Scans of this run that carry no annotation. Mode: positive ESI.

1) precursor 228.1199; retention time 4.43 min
[84.0803,9765]
[84.9586,9999]
[84.9856,1101]
[96.9584,2254]
[112.8965,7084]
[113.9648,4436]
[141.1337,1405]
[156.8923,7543]
[194.8779,3769]

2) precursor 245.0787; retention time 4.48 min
[84.9592,9999]
[111.9127,7568]
[130.8803,5195]
[160.8991,3620]
[173.1863,1743]
[188.9026,6069]
[188.9211,9794]
[189.0262,1272]
[189.2033,671]

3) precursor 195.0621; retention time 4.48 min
[67.0542,4648]
[106.9534,3396]
[108.9609,3276]
[132.9614,2328]
[135.8918,1535]
[138.9613,9999]
[138.9914,762]
[156.9281,2563]
[178.9076,6391]

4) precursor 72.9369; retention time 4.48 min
[67.9250,9999]

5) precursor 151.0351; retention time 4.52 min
[64.9276,2097]
[66.0192,8212]
[66.0542,428]
[68.0147,1891]
[68.9302,3383]
[68.9809,9999]
[69.9817,3554]
[70.0057,546]
[70.9775,1539]
[77.0168,4794]
[105.0834,403]
[106.0635,2359]
[122.9674,2956]
[130.8991,1260]

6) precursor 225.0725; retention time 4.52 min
[70.0640,9999]
[70.0877,852]
[82.8813,1982]
[96.9590,2215]
[112.0114,6532]
[113.9618,4840]
[116.0699,4666]
[139.9900,4845]
[218.9241,4675]

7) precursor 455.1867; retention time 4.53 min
[136.0580,5624]
[160.9140,6596]
[187.8762,4025]
[262.2379,4011]
[294.8037,1412]
[353.7646,7548]
[353.8032,1405]
[362.7720,5224]
[372.6593,2807]
[378.7150,4980]
[382.8038,4255]
[398.7214,9999]
[398.8253,614]
[449.5496,2250]
[455.1816,7128]

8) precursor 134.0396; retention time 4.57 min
[60.9863,6454]
[62.9817,4016]
[63.0005,5273]
[75.0020,9999]
[75.0326,637]
[75.0934,755]
[84.9572,1040]
[92.8998,5834]
[116.9311,6576]
[118.9169,4243]

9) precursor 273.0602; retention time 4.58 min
[84.9602,1836]
[85.0390,9999]
[108.9341,918]
[114.0732,685]
[121.8847,2245]
[136.0583,8183]
[157.8909,2480]
[159.1654,1444]
[198.9246,7138]
[216.8997,7104]
[238.9747,839]
[247.8041,5292]
[247.8404,1056]
[267.1966,4235]

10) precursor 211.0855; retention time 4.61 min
[72.9369,9999]
[72.9731,801]
[80.9463,2070]
[96.9590,3230]
[113.9384,8446]
[113.9691,909]
[122.9671,2063]
[135.9056,1876]
[138.9633,3696]
[141.0665,3357]
[148.0700,2883]
[152.9771,4392]
[153.9774,4196]
[211.0848,5991]

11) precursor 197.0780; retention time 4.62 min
[84.9594,9999]
[90.8839,2042]
[93.0992,539]
[96.9587,1826]
[114.9837,2245]
[119.0584,4223]
[120.9530,3008]
[138.9564,2876]
[176.8796,997]
[178.9079,1482]

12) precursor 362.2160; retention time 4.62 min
[103.9630,1694]
[136.0599,8232]
[136.0914,951]
[140.9001,947]
[152.0565,5429]
[152.1171,579]
[164.0573,599]
[194.9368,2461]
[200.2179,1515]
[244.1179,5483]
[262.1237,9999]
[265.9825,1040]
[273.2012,803]
[273.2441,1302]
[288.3156,2189]
[313.2863,7685]
[362.2116,7817]

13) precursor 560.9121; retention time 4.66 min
[216.0206,2423]
[252.9363,524]
[339.7974,1545]
[370.8249,3984]
[417.7065,3418]
[439.0958,2178]
[447.9193,771]
[465.9782,2700]
[468.4515,1639]
[484.4481,9999]
[484.5404,603]
[496.5697,876]
[523.2232,2607]
[548.3666,3293]
[548.4175,616]
[549.1347,1196]
[552.9914,890]

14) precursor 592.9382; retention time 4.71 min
[136.0619,5346]
[136.0982,616]
[136.1181,779]
[231.0724,4235]
[232.0772,3977]
[407.8368,1670]
[412.6985,2330]
[417.0948,737]
[434.7858,2009]
[446.8201,4685]
[447.1247,2021]
[453.1775,914]
[462.8762,5908]
[471.3444,9999]
[473.8756,2881]
[513.1567,4848]
[517.4628,748]
[527.3298,1443]
[527.6188,7006]
[533.7399,1783]
[539.6895,1330]
[558.6082,4572]
[559.7288,704]
[560.8986,2741]
[561.1218,611]
[561.9073,806]
[562.9121,2651]
[563.7697,1910]

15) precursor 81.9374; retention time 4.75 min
[69.4309,1178]
[81.9352,9999]

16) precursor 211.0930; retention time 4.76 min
[75.0234,7909]
[75.0597,437]
[77.1105,1124]
[84.9582,6552]
[85.9447,1629]
[96.9936,4589]
[99.0441,3591]
[120.9514,4731]
[122.9684,2944]
[136.9486,635]
[138.9691,9999]
[139.0038,994]
[140.0017,3303]
[150.9118,6274]

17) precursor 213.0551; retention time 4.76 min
[84.9594,3398]
[96.9585,2881]
[114.8897,1581]
[118.8609,1474]
[120.9531,7319]
[136.0585,9203]
[140.9156,9999]
[141.8943,1380]
[153.9766,5483]
[155.1508,483]
[174.8760,3430]
[178.1668,2893]
[203.8422,1421]

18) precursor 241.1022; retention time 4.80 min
[74.9296,5912]
[80.0494,3310]
[80.0653,918]
[95.8797,1700]
[126.0206,3230]
[131.9498,9999]
[131.9819,1717]
[131.9990,449]
[138.9641,1012]
[157.1796,814]
[173.1130,1257]
[180.0065,7148]
[180.0472,610]
[216.1074,826]

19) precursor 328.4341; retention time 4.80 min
[121.9896,6518]
[122.0152,822]
[122.8749,3894]
[136.0596,9999]
[136.1227,526]
[161.0681,569]
[172.8627,7558]
[192.7905,1667]
[192.8809,2397]
[224.8342,5009]
[230.8329,4311]
[254.8932,3440]
[270.8726,4052]
[275.8883,1409]
[284.9701,1786]
[313.1135,719]

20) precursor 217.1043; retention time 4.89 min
[84.9584,1158]
[86.0946,8525]
[102.9235,2322]
[115.0066,4558]
[118.9196,9999]
[118.9588,531]
[125.0954,4548]
[126.0275,1323]
[126.0385,551]
[128.9979,2778]
[134.9185,757]
[136.9319,1588]
[142.1198,2344]
[181.9176,2568]
[198.9314,8505]
[200.0413,2293]

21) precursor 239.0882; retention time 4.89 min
[84.9594,9999]
[88.9767,9267]
[94.0865,2702]
[120.1615,4165]
[133.0765,3564]
[138.9625,2531]
[166.9571,4794]
[172.8596,586]
[173.1954,2236]
[182.8400,8769]
[182.8874,497]
[182.8971,734]
[193.7860,670]
[197.0704,2101]
[198.9437,7387]
[199.1652,1400]
[203.1184,3049]
[213.1847,825]
[214.2021,2098]
[221.0771,1660]

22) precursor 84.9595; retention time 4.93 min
[61.9005,591]
[66.9841,5156]
[72.9241,2434]
[84.9591,9999]

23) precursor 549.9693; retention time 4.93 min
[136.0616,9999]
[137.0674,4240]
[137.0903,697]
[151.9056,506]
[303.8370,1927]
[322.3974,2173]
[376.9159,532]
[398.8961,4563]
[418.9300,1295]
[450.5528,1789]
[508.1706,5468]
[531.9618,8925]
[532.1176,1400]
[549.9705,4960]

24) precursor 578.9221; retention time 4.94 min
[136.0601,6152]
[164.0533,4589]
[215.0743,1451]
[221.2664,1860]
[238.1740,1888]
[304.0671,900]
[335.8963,3444]
[354.4057,1539]
[397.8643,1032]
[407.8529,2614]
[407.8802,690]
[446.8828,4855]
[460.2406,1272]
[468.5217,1817]
[471.5647,4133]
[488.5082,2174]
[560.9019,9999]

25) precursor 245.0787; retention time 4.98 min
[67.0195,5341]
[92.9680,9999]
[93.0094,550]
[93.9721,3488]
[98.0743,556]
[110.9724,5971]
[111.0024,698]
[139.9808,2130]
[184.0939,3015]
[189.1793,1380]
[196.0353,1028]
[198.9273,5414]

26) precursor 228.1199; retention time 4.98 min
[82.9433,2917]
[87.0423,2585]
[156.8882,9999]
[156.9430,842]
[157.1440,1061]
[175.8503,2247]
[175.8768,459]
[176.9615,1113]

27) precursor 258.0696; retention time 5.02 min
[81.9609,2214]
[87.9160,644]
[93.8796,1191]
[98.0589,1857]
[118.9196,1380]
[127.9987,9999]
[129.9014,1972]
[173.8669,1767]
[177.2274,673]
[186.0439,1085]
[186.9603,608]
[192.0340,1664]
[198.9274,1861]
[200.0598,584]
[232.0827,2446]

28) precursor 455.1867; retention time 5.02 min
[97.0442,385]
[109.8694,759]
[163.9729,3293]
[179.9120,4245]
[227.8193,477]
[250.1497,2754]
[271.2093,665]
[329.1764,3010]
[329.2267,434]
[335.0692,8168]
[335.1061,1238]
[358.2870,522]
[377.1048,1016]
[378.8095,2037]
[380.8981,4660]
[380.9386,521]
[390.2503,1959]
[390.2893,395]
[407.7505,7734]
[407.8096,680]
[407.8599,380]
[455.1909,9999]

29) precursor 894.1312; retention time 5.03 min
[81.0574,1777]
[82.9441,9999]
[82.9787,772]
[220.2595,7016]
[286.0810,1337]
[400.4323,1838]
[761.4047,1124]
[763.6472,1805]
[849.5550,818]
[852.8109,6196]
[856.9130,1744]
[876.6641,3864]
[877.4765,4470]
[878.4432,3589]

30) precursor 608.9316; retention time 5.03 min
[66.0796,1522]
[97.0270,9682]
[97.0573,1162]
[164.1638,1323]
[300.9087,1119]
[362.1696,2041]
[408.6613,857]
[446.7667,5673]
[446.8224,536]
[455.1024,594]
[493.8719,3667]
[506.7256,5073]
[506.7697,855]
[515.7333,3452]
[517.2004,2424]
[522.2045,3222]
[536.6219,7035]
[538.1088,9999]
[556.6522,5034]
[558.4864,795]
[570.6851,6000]
[570.7543,539]

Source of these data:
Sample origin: Homo sapiens
Mass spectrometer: 6540 Q-TOF LC/MS
Preparation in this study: Intracellular metabolites extracted with cold acetonitrile/water and methanol:ACN:water; HSS T3 C18 reversed-phase UPLC, Agilent 6540 Q-TOF, positive mode, data-dependent MS/MS.
Run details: material: MAIT cells (CD161+ TCR Va7.2+), intracellular extract; treatment: IL-12/IL-18 plus anti-CD3/CD28; time: 16 h
Dataset: Metabolomics Workbench ST001653 - GNPS Mucosal-Associated-Invariant-T (MAIT) cells stimulated with IL-12/IL-12, anti-CD3/CD28 or both for 16 hours
